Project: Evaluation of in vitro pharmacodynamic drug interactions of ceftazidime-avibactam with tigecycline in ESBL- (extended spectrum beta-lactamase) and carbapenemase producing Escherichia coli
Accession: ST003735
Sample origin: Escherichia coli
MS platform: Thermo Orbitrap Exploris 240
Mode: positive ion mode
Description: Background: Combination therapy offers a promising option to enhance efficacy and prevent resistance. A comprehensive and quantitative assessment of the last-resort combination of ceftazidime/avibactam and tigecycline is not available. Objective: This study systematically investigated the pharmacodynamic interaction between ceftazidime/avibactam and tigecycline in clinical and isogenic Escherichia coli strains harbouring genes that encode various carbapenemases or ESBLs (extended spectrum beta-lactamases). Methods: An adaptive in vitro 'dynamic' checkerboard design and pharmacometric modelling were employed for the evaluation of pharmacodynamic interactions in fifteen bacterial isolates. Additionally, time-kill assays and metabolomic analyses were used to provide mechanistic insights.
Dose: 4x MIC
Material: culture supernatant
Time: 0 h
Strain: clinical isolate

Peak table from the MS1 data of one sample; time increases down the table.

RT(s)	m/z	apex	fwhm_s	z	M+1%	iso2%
101	442.2543	8.9e5	6	-	-	-
101	358.1757	8.9e5	3	-	-	-
101	430.2544	8.8e5	4	-	-	-
101	214.1071	8.7e5	3	-	-	-
101	325.1754	8.7e5	5	-	-	-
101	228.4186	8.3e5	28	-	-	-
101	319.1648	8.3e5	6	-	-	-
101	464.2382	7.9e5	5	-	-	-
101	418.1978	7.7e5	5	-	-	-
101	354.2018	7.2e5	3	-	-	-
101	398.2281	7.2e5	6	-	-	-
101	316.1862	7.0e5	21	-	-	-
101	425.2754	6.9e5	6	-	-	-
101	273.1265	6.9e5	7	-	-	-
101	129.1020	6.7e5	17	-	-	-
101	310.1756	6.2e5	3	-	-	-
101	285.1442	5.8e5	5	-	-	-
102	360.1913	6.4e6	4	1	22	-
102	197.1282	6.3e6	4	-	-	-
102	247.1108	5.7e6	4	-	-	-
102	484.2647	5.6e6	3	-	-	-
102	295.1106	5.2e6	6	-	-	-
102	324.1914	5.2e6	4	-	-	-
102	225.1231	4.7e6	4	1	11	-
102	72.0806	4.5e6	5	-	-	-
102	620.3642	4.4e6	5	1	35	-
102	211.1074	4.3e6	4	-	-	-
102	328.1863	4.3e6	5	-	-	-
102	201.1231	3.9e6	5	-	-	-
102	123.0551	3.4e6	4	-	-	-
102	390.2018	3.4e6	4	-	-	-
102	261.0900	3.0e6	6	-	-	-
102	572.3646	2.9e6	6	1	25	-
102	183.1126	2.6e6	4	-	-	-
102	424.2438	2.5e6	4	-	-	-
102	338.2069	2.5e6	5	-	-	-
102	468.2335	2.3e6	3	-	-	-
102	326.1706	2.3e6	4	-	-	-
102	272.1026	2.2e6	3	-	-	-
102	60.0442	2.2e6	8	-	-	-
102	290.1131	2.0e6	3	-	-	-
102	452.2173	2.0e6	3	-	-	-
102	699.4637	1.8e6	4	-	-	-
102	277.1543	1.8e6	4	-	-	-
102	570.3488	1.7e6	5	-	-	-
102	600.3956	1.7e6	6	1	32	-
102	408.2124	1.7e6	6	-	-	-
102	372.2124	1.7e6	4	-	-	-
102	371.2285	1.6e6	4	-	-	-
102	378.1478	1.5e6	4	-	-	-
102	782.5008	1.5e6	5	-	-	-
102	365.1703	1.4e6	4	-	-	-
102	233.0950	1.3e6	5	-	-	-
102	310.2122	1.3e6	4	-	-	-
102	364.1840	1.3e6	4	-	-	-
102	228.1339	1.2e6	7	-	-	-
102	219.1490	1.2e6	5	-	-	-
102	187.1075	1.1e6	8	-	-	-
102	287.1598	1.1e6	5	-	-	-
102	592.3445	1.0e6	3	-	-	-
102	167.0813	9.7e5	6	-	-	-
102	231.1124	9.6e5	3	-	-	-
102	157.0969	9.5e5	7	-	-	-
102	337.2228	9.1e5	9	-	-	-
102	634.3799	8.8e5	7	-	-	-
102	372.1916	7.7e5	5	-	-	-
102	657.4171	7.7e5	4	-	-	-
102	182.0809	7.4e5	11	-	-	-
102	468.2809	7.2e5	3	-	-	-
102	443.2494	7.2e5	11	-	-	-
102	323.2072	6.9e5	6	-	-	-
102	450.2228	6.4e5	4	-	-	-
102	305.1702	6.4e5	5	-	-	-
102	254.1497	5.7e5	6	-	-	-
102	249.1229	5.7e5	6	-	-	-
103	412.2226	6.8e6	4	1	23	-
103	229.1180	2.7e6	7	-	-	-
103	443.3224	1.9e6	5	-	-	-
103	683.4327	1.9e6	5	-	-	-
103	669.4169	1.9e6	5	1	35	-
103	685.4481	1.8e6	5	-	-	-
103	126.0547	1.6e6	5	-	-	-
103	455.3222	1.4e6	4	-	-	-
103	130.0496	1.3e6	72	-	-	-
103	238.1183	9.3e5	4	-	-	-
103	150.0911	6.0e5	6	-	-	-
104	185.0918	5.9e6	4	-	-	-
104	552.3747	1.6e6	7	-	-	-
104	482.2968	1.2e6	5	-	-	-
104	189.1020	1.1e6	4	-	-	-
104	169.1333	7.3e5	11	-	-	-
105	227.1024	4.3e6	7	-	-	-
105	209.0918	3.0e6	7	-	-	-
105	687.5006	2.3e6	6	1	37	-
105	245.1921	1.7e6	15	-	-	-
105	686.4877	1.3e6	5	-	-	-
105	245.1772	1.3e6	19	-	-	-
105	171.1490	1.2e6	36	-	-	-
105	247.1927	1.0e6	19	-	-	-
105	783.5402	9.1e5	7	-	-	-
